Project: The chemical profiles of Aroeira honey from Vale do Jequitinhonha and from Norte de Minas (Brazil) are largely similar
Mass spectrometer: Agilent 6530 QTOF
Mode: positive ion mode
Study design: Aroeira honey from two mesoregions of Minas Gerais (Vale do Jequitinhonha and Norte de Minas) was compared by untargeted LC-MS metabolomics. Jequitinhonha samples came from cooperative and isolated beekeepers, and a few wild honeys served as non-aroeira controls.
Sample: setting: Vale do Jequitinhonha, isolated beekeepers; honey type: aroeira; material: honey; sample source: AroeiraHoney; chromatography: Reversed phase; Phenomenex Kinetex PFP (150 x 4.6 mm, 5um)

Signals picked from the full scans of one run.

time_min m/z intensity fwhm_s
2.41 279.000 1.3e3 3
2.41 606.691 1.2e3 3
2.41 172.060 1.2e3 5
2.42 704.213 4.9e3 2
2.42 525.162 4.3e3 2
2.42 270.065 3.5e3 3
2.42 695.209 3.4e3 3
2.42 132.065 2.3e3 5
2.42 140.023 2.1e3 6
2.42 784.219 1.7e3 2
2.42 245.054 1.5e3 7
2.42 202.042 1.4e3 3
2.42 865.246 1.3e3 6
2.43 161.028 4.6e3 5
2.43 216.087 3.3e3 9
2.43 124.991 2.7e3 8
2.43 201.047 2.4e3 5
2.43 140.986 2.1e3 5
2.44 282.074 3.4e3 7
2.44 649.221 2.5e3 7
2.44 487.170 2.4e3 7
2.44 173.028 1.8e3 5
2.44 545.133 1.5e3 5
2.44 857.765 1.3e3 4
2.45 491.137 4.7e3 6
2.45 102.092 2.4e3 4
2.45 345.058 1.4e3 5
2.46 266.124 4.2e3 9
2.46 182.997 3.1e3 7
2.46 229.120 2.7e3 4
2.46 361.082 2.6e3 4
2.46 797.233 1.8e3 6
2.46 111.009 1.3e3 6
2.46 179.033 1.3e3 5
2.46 280.050 1.2e3 7
2.46 532.639 1.1e3 4
2.47 169.050 5.2e3 7
2.47 146.053 4.6e3 5
2.47 605.175 4.4e3 6
2.47 272.568 4.3e3 7
2.47 489.100 4.1e3 4
2.47 153.055 4.0e3 7
2.47 515.144 3.6e3 3
2.47 311.074 3.5e3 5
2.47 137.021 3.4e3 5
2.47 274.108 3.1e3 6
2.47 146.023 2.6e3 8
2.47 265.138 2.4e3 4
2.47 256.082 2.3e3 6
2.47 229.117 2.3e3 5
2.47 434.622 1.7e3 5
2.47 425.114 1.6e3 2
2.47 677.197 1.5e3 10
2.47 920.280 1.5e3 9
2.47 148.058 1.4e3 3
2.47 426.128 1.2e3 2
2.48 155.026 4.3e3 9
2.48 137.060 4.2e3 6
2.48 195.065 4.1e3 6
2.48 259.083 4.1e3 6
2.48 101.024 3.7e3 5
2.48 541.151 3.6e3 5
2.48 180.086 3.5e3 11
2.48 121.065 2.9e3 5
2.48 113.024 2.9e3 7
2.48 365.060 2.7e3 4
2.48 307.013 2.4e3 4
2.48 344.088 2.4e3 2
2.48 133.064 2.2e3 6
2.48 630.224 2.1e3 4
2.48 125.060 2.0e3 5
2.48 167.029 1.9e3 6
2.48 131.049 1.9e3 4
2.48 101.008 1.8e3 4
2.48 348.159 1.8e3 4
2.48 105.070 1.7e3 5
2.48 247.127 1.7e3 4
2.48 919.290 1.2e3 5
2.48 507.112 1.2e3 5
2.49 307.102 5.2e3 9
2.49 107.050 4.9e3 5
2.49 246.098 4.9e3 5
2.49 125.023 4.6e3 6
2.49 205.052 4.5e3 5
2.49 144.066 4.2e3 14
2.49 403.124 4.0e3 4
2.49 369.118 2.8e3 5
2.49 183.063 2.7e3 6
2.49 405.139 2.1e3 3
2.49 152.986 1.9e3 5
2.49 103.040 1.7e3 11
2.49 208.063 1.7e3 6
2.49 455.119 1.6e3 3
2.49 173.039 1.5e3 4
2.49 148.053 1.3e3 3
2.49 176.092 1.3e3 4
2.49 667.246 1.2e3 6
2.49 435.633 1.2e3 2
2.50 204.086 4.6e3 9
2.50 379.103 4.6e3 4
2.50 189.055 4.3e3 5
2.50 567.192 4.2e3 4
2.50 757.240 3.7e3 5
2.50 729.245 3.5e3 4
2.50 161.061 3.2e3 5
2.50 129.053 3.1e3 7
2.50 119.049 3.1e3 5
2.50 901.281 2.9e3 4
2.50 179.071 2.9e3 5
2.50 175.040 2.3e3 6
2.50 613.196 2.3e3 3
2.50 351.108 1.9e3 4
2.50 143.032 1.8e3 7
2.50 261.099 1.6e3 5
2.50 187.063 1.5e3 5
2.50 167.071 1.4e3 6
2.50 351.059 1.4e3 6
2.50 171.063 1.3e3 3
2.50 120.066 1.2e3 8
2.50 811.270 1.2e3 6
2.50 231.018 1.2e3 5
2.50 282.117 4.5e3 5
2.50 147.045 3.8e3 6
2.50 291.040 3.4e3 6
2.50 121.029 3.1e3 6
2.50 559.167 2.9e3 4
2.50 243.086 2.5e3 6
2.50 117.055 2.4e3 9
2.50 363.600 1.7e3 6
2.50 721.219 1.6e3 3
2.50 512.155 1.5e3 6
2.50 565.178 1.5e3 5
2.50 492.139 1.4e3 6
2.50 1063.331 1.4e3 5
2.50 230.073 1.3e3 3
2.50 226.079 1.3e3 6
2.50 444.169 1.2e3 6
2.50 197.044 1.1e3 5
2.51 653.189 2.3e3 8
2.51 486.182 2.1e3 14
2.52 276.107 3.0e3 4
2.52 186.077 2.0e3 12
2.52 249.116 1.5e3 9
2.52 1481.460 1.1e3 3
2.53 687.178 4.2e3 7
2.53 471.184 3.2e3 4
2.53 1157.359 2.9e3 5
2.53 264.145 2.9e3 7
2.53 1319.411 1.9e3 4
2.53 1001.302 1.1e3 8
2.54 666.245 3.5e3 8
2.54 374.165 3.2e3 8
2.54 100.076 1.9e3 3
2.54 308.170 1.8e3 5
2.54 147.119 1.3e3 3
2.55 280.138 2.4e3 4
2.55 1175.368 1.7e3 7
2.56 522.204 3.0e3 5
2.56 1091.333 1.5e3 5
2.56 296.134 1.5e3 5
2.56 1082.331 1.4e3 6
2.56 1172.359 1.3e3 8
2.56 850.263 1.3e3 3
2.56 380.157 1.2e3 4
2.56 1013.315 3.6e3 8
2.56 852.267 3.4e3 8
2.56 606.187 3.1e3 5
2.56 1019.310 2.8e3 6
2.56 767.228 2.8e3 5
2.56 210.077 2.7e3 5
2.56 434.117 2.4e3 4
2.56 853.257 2.3e3 8
2.56 228.087 1.8e3 4
2.56 694.188 1.8e3 4
2.56 1010.311 1.6e3 6
2.56 775.217 1.4e3 8
2.56 1181.363 1.3e3 5
2.56 856.749 1.3e3 5
2.56 1334.411 1.2e3 4
2.56 721.146 1.2e3 3
2.57 260.113 4.3e3 5
2.57 686.202 4.1e3 5
2.57 141.055 3.5e3 4
2.57 499.161 2.9e3 4
2.57 622.169 2.8e3 4
2.57 110.068 2.6e3 5
2.57 848.253 2.6e3 4
2.57 126.056 2.4e3 4
2.57 929.280 2.4e3 5
2.57 1100.338 2.3e3 4
2.57 242.102 2.3e3 6
2.57 541.142 1.8e3 3
2.57 113.060 1.8e3 5
2.57 286.092 1.8e3 4
2.57 305.082 1.6e3 2
2.57 442.104 1.5e3 5
2.57 397.128 1.4e3 2
2.57 261.032 1.4e3 6
2.57 469.063 1.4e3 3
2.57 351.065 1.2e3 2
2.57 596.174 1.1e3 5
2.58 379.120 4.9e3 4
2.58 739.158 4.6e3 4
2.58 397.043 4.5e3 4
2.58 129.068 3.9e3 3
2.58 416.166 3.1e3 3
2.58 280.100 3.0e3 2
2.58 185.042 3.0e3 9
2.58 110.070 2.7e3 9
2.58 613.164 2.5e3 4
2.58 264.077 2.2e3 4
2.58 946.275 2.2e3 5
2.58 166.054 2.2e3 4
2.58 247.042 2.2e3 5
2.58 291.068 2.0e3 4
2.58 361.078 2.0e3 4
2.58 577.107 2.0e3 5
2.58 306.119 1.9e3 5
2.58 143.020 1.9e3 3
2.58 930.295 1.8e3 5
2.58 184.072 1.6e3 3
2.58 125.068 1.5e3 4
2.58 549.094 1.3e3 10
2.58 429.126 1.3e3 3
2.58 369.033 1.2e3 4
2.58 678.216 1.2e3 5
2.58 1262.388 1.1e3 4
2.59 142.086 5.3e3 3
2.59 687.214 4.6e3 4
2.59 356.145 3.0e3 4
2.59 452.114 2.5e3 5
2.59 871.251 1.5e3 9
2.59 856.242 1.4e3 4
2.59 867.242 1.3e3 8
2.59 345.100 1.2e3 3
2.59 738.153 1.1e3 3
2.60 532.137 5.3e3 8
2.60 1109.344 4.3e3 6
2.60 703.195 4.1e3 8
2.60 938.286 3.9e3 5
2.60 865.247 3.8e3 6
2.60 705.187 3.0e3 13
2.60 1190.371 2.5e3 3
2.60 1101.348 2.0e3 7
2.60 376.161 1.9e3 10
2.60 525.654 1.9e3 4
2.60 1190.873 1.8e3 6
2.60 1027.301 1.5e3 6
2.60 1271.391 1.4e3 4
2.61 516.161 5.1e3 9
2.61 691.204 4.2e3 9
2.61 1117.331 2.6e3 5
2.61 102.055 1.3e3 4
2.61 545.130 2.8e3 6
2.61 132.102 2.8e3 3
2.61 785.725 2.2e3 5
2.61 1361.422 1.3e3 4
2.61 1198.352 1.2e3 3
2.62 1288.386 2.6e3 3
2.62 184.066 1.7e3 6
2.62 1532.985 1.2e3 3
2.63 785.222 5.2e3 5
2.63 285.054 2.9e3 3
2.63 370.155 2.7e3 4
2.63 214.039 1.2e3 3
2.64 1063.264 4.5e3 4
2.64 1039.306 1.2e3 3
2.65 1047.293 2.5e3 4
2.65 1083.272 2.0e3 4
2.65 548.148 2.0e3 8
2.65 710.202 1.8e3 6
2.65 151.038 1.7e3 12
2.65 526.146 1.6e3 8
2.66 901.211 2.4e3 7
2.66 337.022 2.3e3 17
2.66 1089.285 1.8e3 2
2.66 452.110 1.6e3 7
2.66 597.186 1.4e3 4
2.67 204.056 5.0e3 28
2.67 280.095 3.0e3 3
2.67 605.677 2.8e3 4
2.67 439.053 2.6e3 5
2.67 273.075 2.4e3 7
2.67 382.136 2.3e3 3
2.67 606.189 2.3e3 4
2.67 423.078 2.1e3 8
2.67 613.169 1.8e3 5
2.67 161.028 1.4e3 3
2.67 221.020 1.2e3 2
2.67 445.122 1.2e3 9
2.67 547.145 5.3e3 14
2.67 305.083 5.1e3 4
2.67 439.143 4.5e3 4
2.67 390.138 4.3e3 3
2.67 356.148 2.2e3 5
2.67 124.076 2.0e3 3
2.67 362.152 1.7e3 8
2.67 392.154 1.7e3 3
2.67 513.121 1.7e3 3
2.67 508.165 1.6e3 4
2.67 305.137 1.6e3 2
2.67 287.124 1.4e3 5
2.67 172.097 1.4e3 3
2.67 186.075 1.2e3 16
2.67 885.239 1.1e3 4
2.68 409.132 5.2e3 3
2.68 130.050 3.8e3 3
2.68 396.186 3.7e3 5
2.68 248.113 3.5e3 5
2.68 291.039 3.0e3 22
2.68 614.681 2.9e3 5
2.68 379.178 2.6e3 5
2.68 428.118 2.6e3 3
2.68 416.164 2.5e3 4
2.68 306.155 2.5e3 6
2.68 358.149 2.4e3 4
2.68 218.102 2.3e3 5
2.68 203.096 2.1e3 4
2.68 379.033 2.0e3 8
2.68 288.107 1.9e3 4
2.68 350.143 1.9e3 4
2.68 761.226 1.7e3 3
2.68 205.082 1.6e3 5
2.68 367.033 1.5e3 4
2.68 354.609 1.5e3 6
2.68 622.166 1.5e3 4
2.68 649.128 1.4e3 6
2.68 290.161 1.3e3 7
2.68 273.105 1.3e3 7
2.68 276.141 1.2e3 4
2.68 180.083 1.2e3 4
2.68 175.021 1.1e3 4
2.69 394.172 3.3e3 3
2.69 245.052 3.0e3 6
2.69 289.000 2.9e3 15
2.69 318.153 2.3e3 6
2.69 112.992 1.9e3 5
2.69 355.107 1.7e3 5
2.69 453.108 1.6e3 4
2.69 369.108 1.6e3 3
2.69 577.108 1.5e3 6
2.69 345.103 1.4e3 5
2.69 103.039 1.1e3 9
2.70 263.061 4.8e3 9
2.70 264.145 4.1e3 4
2.70 264.075 3.1e3 6
2.70 156.102 2.8e3 3
2.70 277.050 2.8e3 20
2.70 188.091 2.7e3 15
2.70 110.062 2.0e3 6
2.70 229.029 2.0e3 17
2.70 641.099 1.9e3 5
2.70 205.030 1.8e3 15
2.70 286.127 1.8e3 3
2.70 348.165 1.6e3 4
2.70 336.165 1.4e3 6
2.70 387.040 1.4e3 10
2.70 581.097 1.3e3 8
2.70 137.019 1.3e3 4
2.70 200.094 1.3e3 3
2.70 275.994 1.3e3 20
2.70 425.113 1.2e3 7
2.70 288.143 1.1e3 19
2.70 396.033 1.1e3 3
2.70 442.109 1.1e3 4
2.70 468.166 1.1e3 4
2.71 354.107 3.9e3 6
2.71 247.040 3.8e3 18
2.71 533.153 3.6e3 5
2.71 579.100 3.4e3 4
2.71 664.204 2.7e3 4
2.71 382.140 1.8e3 12
2.71 525.660 1.7e3 3
2.71 293.171 1.5e3 5
2.71 117.054 1.5e3 13
2.71 540.227 1.4e3 7
2.71 146.117 1.4e3 6
2.71 144.020 1.3e3 5
2.71 202.107 1.3e3 14
2.71 127.074 1.2e3 22
2.71 200.127 1.2e3 11
2.71 141.053 1.1e3 5
2.71 264.580 1.1e3 3
2.71 228.980 1.1e3 5
2.72 307.011 3.7e3 11
2.72 526.210 3.6e3 4
2.72 502.153 3.0e3 5
2.72 321.050 2.5e3 15
2.72 495.019 2.0e3 7
2.72 369.030 1.9e3 7
2.72 345.198 1.6e3 2
2.72 125.046 1.5e3 5
2.72 152.070 1.4e3 6
2.72 249.038 1.4e3 3
2.72 541.163 1.3e3 3
2.72 463.070 1.2e3 8
2.72 229.069 1.1e3 7
2.72 130.086 5.0e3 6
2.72 103.063 4.3e3 4
2.72 261.029 3.1e3 9
